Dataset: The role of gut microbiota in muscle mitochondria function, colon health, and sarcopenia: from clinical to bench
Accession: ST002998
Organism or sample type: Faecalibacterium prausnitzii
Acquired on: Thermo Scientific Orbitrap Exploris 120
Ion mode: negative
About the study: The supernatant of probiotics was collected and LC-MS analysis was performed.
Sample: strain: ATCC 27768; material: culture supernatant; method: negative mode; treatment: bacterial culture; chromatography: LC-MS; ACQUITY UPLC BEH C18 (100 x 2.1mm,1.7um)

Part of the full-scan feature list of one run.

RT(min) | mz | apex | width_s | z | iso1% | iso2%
0.23 | 143.0 | 1.2e7 | 3 | 1 | 6 | 5
0.23 | 203.0 | 6.2e6 | 3 | - | - | -
0.23 | 217.0 | 6.2e6 | 3 | 1 | 8 | -
0.23 | 201.0 | 3.2e6 | 3 | - | - | -
0.25 | 187.0 | 6.8e7 | 3 | 1 | 7 | 16
0.25 | 293.0 | 1.3e7 | 3 | 1 | 16 | 5
0.25 | 265.1 | 9.7e6 | 3 | 1 | 15 | 4
0.25 | 293.2 | 4.2e6 | 3 | - | - | -
0.25 | 226.0 | 3.6e6 | 3 | - | - | -
0.26 | 311.2 | 1.1e8 | 2 | 1 | 20 | 4
0.26 | 325.2 | 9.4e7 | 3 | 1 | 21 | 4
0.26 | 339.2 | 6.7e7 | 3 | 1 | 21 | 4
0.27 | 297.2 | 5.2e7 | 3 | 1 | 18 | 4
0.27 | 309.0 | 1.9e7 | 3 | 1 | 15 | -
0.27 | 215.0 | 6.2e6 | 5 | 1 | 11 | -
0.27 | 212.0 | 4.6e6 | 3 | - | - | -
0.28 | 240.0 | 1.5e7 | 3 | 1 | 9 | -
0.29 | 167.0 | 5.1e6 | 6 | - | - | -
0.29 | 211.1 | 3.2e6 | 2 | 1 | 14 | -
0.30 | 158.1 | 7.0e7 | 3 | 1 | 12 | 1
0.30 | 245.0 | 1.1e7 | 3 | 1 | 11 | -
0.30 | 239.1 | 9.1e6 | 3 | - | - | -
0.30 | 242.0 | 5.9e6 | 3 | 1 | 9 | 19
0.31 | 249.2 | 2.2e7 | 2 | - | - | -
0.31 | 105.0 | 1.6e7 | 2 | 1 | 3 | 4
0.31 | 262.1 | 1.5e7 | 3 | 1 | 11 | 4
0.31 | 301.1 | 1.2e7 | 3 | 1 | 13 | 5
0.31 | 228.1 | 6.9e6 | 3 | - | - | -
0.31 | 144.0 | 5.6e6 | 2 | - | - | -
0.31 | 195.1 | 2.8e6 | 3 | 1 | 22 | -
0.32 | 103.0 | 1.8e7 | 2 | - | - | -
0.32 | 315.1 | 5.9e6 | 3 | 1 | 23 | -
0.32 | 287.1 | 4.3e6 | 6 | 1 | 14 | -
0.32 | 111.0 | 4.1e6 | 4 | - | - | -
0.32 | 242.1 | 3.1e6 | 3 | 1 | 18 | -
0.33 | 255.2 | 4.3e7 | 3 | 1 | 17 | -
0.33 | 410.2 | 4.0e7 | 4 | 1 | 17 | 3
0.33 | 283.3 | 2.9e7 | 2 | 1 | 18 | 2
0.33 | 157.1 | 9.5e6 | 3 | - | - | -
0.33 | 347.2 | 8.9e6 | 3 | 1 | 14 | -
0.33 | 182.0 | 7.2e6 | 3 | - | - | -
0.33 | 293.2 | 5.3e6 | 2 | 1 | 18 | -
0.33 | 282.1 | 3.6e6 | 3 | - | - | -
0.35 | 382.1 | 5.6e6 | 3 | 1 | 14 | -
0.36 | 259.1 | 1.2e8 | 2 | 1 | 16 | 2
0.36 | 147.0 | 8.2e6 | 3 | - | - | -
0.36 | 275.1 | 4.0e6 | 3 | 1 | 14 | -
0.37 | 519.2 | 1.0e7 | 4 | 1 | 34 | -
0.39 | 145.0 | 8.5e6 | 3 | 1 | 6 | -
0.39 | 91.0 | 3.1e6 | 3 | - | - | -
0.40 | 103.0 | 1.7e7 | 3 | 1 | 5 | -
0.41 | 182.0 | 9.9e6 | 3 | 1 | 9 | -
0.41 | 127.9 | 4.6e6 | 3 | - | - | -
0.42 | 283.3 | 3.0e7 | 3 | 1 | 19 | -
0.42 | 240.0 | 8.5e6 | 3 | 1 | 7 | -
0.43 | 255.2 | 3.9e7 | 2 | 1 | 17 | -
0.43 | 258.0 | 1.4e7 | 3 | - | - | -
0.43 | 151.0 | 1.1e7 | 3 | 1 | 8 | -
0.43 | 282.1 | 5.7e6 | 3 | - | - | -
0.43 | 137.0 | 5.3e6 | 3 | - | - | -
0.43 | 157.0 | 4.6e6 | 3 | - | - | -
0.43 | 107.1 | 4.2e6 | 3 | - | - | -
0.43 | 127.0 | 3.6e6 | 4 | - | - | -
0.45 | 108.0 | 6.6e6 | 3 | - | - | -
0.45 | 242.1 | 6.5e6 | 3 | 1 | 11 | -
0.45 | 410.2 | 6.0e6 | 2 | - | - | -
0.45 | 298.2 | 5.2e6 | 3 | 1 | 21 | 4
0.45 | 247.0 | 4.3e6 | 3 | - | - | -
0.45 | 284.1 | 2.9e6 | 4 | 1 | 32 | -
0.46 | 347.2 | 2.5e7 | 2 | - | - | -
0.46 | 309.1 | 1.7e7 | 2 | 1 | 21 | -
0.46 | 228.1 | 1.4e7 | 2 | 1 | 13 | -
0.46 | 180.1 | 1.2e7 | 3 | - | - | -
0.46 | 171.1 | 8.8e6 | 2 | - | - | -
0.46 | 138.0 | 6.6e6 | 4 | - | - | -
0.46 | 184.1 | 5.5e6 | 3 | - | - | -
0.46 | 569.2 | 5.4e6 | 2 | - | - | -
0.46 | 214.1 | 5.0e6 | 3 | 1 | 15 | 13
0.46 | 179.0 | 4.7e6 | 2 | - | - | -
0.46 | 225.1 | 3.5e6 | 4 | - | - | -
0.47 | 259.1 | 4.6e8 | 4 | 1 | 14 | 3
0.47 | 519.2 | 5.5e7 | 5 | 1 | 33 | 9
0.47 | 157.1 | 3.1e7 | 3 | - | - | -
0.47 | 275.1 | 2.3e7 | 3 | 1 | 15 | -
0.47 | 293.2 | 1.6e7 | 3 | 1 | 20 | -
0.47 | 535.3 | 8.2e6 | 3 | 1 | 37 | -
0.47 | 233.0 | 5.8e6 | 3 | - | - | -
0.47 | 161.0 | 5.5e6 | 3 | - | - | -
0.47 | 241.1 | 4.0e6 | 2 | - | - | -
0.47 | 205.1 | 3.6e6 | 3 | - | - | -
0.48 | 319.1 | 1.1e7 | 3 | 1 | 16 | -
0.48 | 176.0 | 9.6e6 | 3 | - | - | -
0.48 | 277.1 | 8.7e6 | 5 | 1 | 10 | 4
0.48 | 401.1 | 5.4e6 | 2 | - | - | -
0.49 | 203.1 | 7.7e6 | 3 | 1 | 14 | -
0.50 | 80.9 | 5.0e7 | 3 | - | - | -
0.50 | 78.9 | 4.4e7 | 3 | - | - | -
0.50 | 143.1 | 1.1e7 | 3 | 1 | 11 | -
0.50 | 348.1 | 9.9e6 | 3 | 1 | 22 | -
0.50 | 256.1 | 7.3e6 | 3 | 1 | 16 | -
